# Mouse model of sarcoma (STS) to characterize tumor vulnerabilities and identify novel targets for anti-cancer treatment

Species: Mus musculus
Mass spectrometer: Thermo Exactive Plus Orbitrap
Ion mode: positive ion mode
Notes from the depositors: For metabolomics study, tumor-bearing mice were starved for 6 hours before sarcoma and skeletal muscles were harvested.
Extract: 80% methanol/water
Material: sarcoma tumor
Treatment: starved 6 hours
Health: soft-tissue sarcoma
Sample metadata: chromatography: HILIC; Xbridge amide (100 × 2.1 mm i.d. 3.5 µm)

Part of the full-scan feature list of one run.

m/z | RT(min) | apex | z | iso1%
887.566 | 2.69 | 3.0e5 | 1 | 59
790.559 | 2.69 | 2.8e5 | 1 | 53
812.544 | 2.69 | 2.4e5 | 1 | 49
625.519 | 2.69 | 2.4e5 | 1 | 39
224.077 | 2.69 | 2.3e5 | - | -
445.636 | 2.69 | 2.1e5 | - | -
554.288 | 2.69 | 2.1e5 | - | -
786.601 | 2.69 | 1.9e5 | 1 | 54
472.342 | 2.69 | 1.9e5 | - | -
594.377 | 2.69 | 1.9e5 | - | -
564.367 | 2.69 | 1.8e5 | - | -
562.351 | 2.69 | 1.8e5 | - | -
230.140 | 2.69 | 1.8e5 | - | -
132.077 | 2.69 | 1.7e5 | - | -
813.685 | 2.69 | 1.7e5 | 1 | 56
622.409 | 2.69 | 1.7e5 | - | -
599.504 | 2.69 | 1.4e5 | 1 | 49
148.043 | 2.69 | 1.4e5 | - | -
814.558 | 2.69 | 1.4e5 | - | -
342.243 | 2.69 | 1.4e5 | - | -
256.202 | 2.69 | 1.3e5 | - | -
876.561 | 2.69 | 1.3e5 | 1 | 41
806.570 | 2.69 | 1.3e5 | - | -
676.453 | 2.69 | 1.1e5 | - | -
676.419 | 2.69 | 9.2e4 | - | -
91.054 | 2.69 | 9.0e4 | - | -
314.333 | 2.69 | 8.9e4 | - | -
217.105 | 2.69 | 8.2e4 | - | -
608.392 | 2.69 | 8.0e4 | - | -
840.572 | 2.69 | 7.8e4 | - | -
651.535 | 2.69 | 7.8e4 | - | -
738.624 | 2.69 | 6.6e4 | - | -
786.527 | 2.69 | 5.1e4 | - | -
95.086 | 2.69 | 2.4e4 | - | -
493.364 | 2.70 | 5.3e5 | 1 | 38
80.050 | 2.70 | 5.2e5 | - | -
125.059 | 2.70 | 4.4e5 | - | -
123.049 | 2.70 | 3.8e5 | - | -
386.327 | 2.70 | 3.4e5 | 1 | 31
123.048 | 2.70 | 3.0e5 | - | -
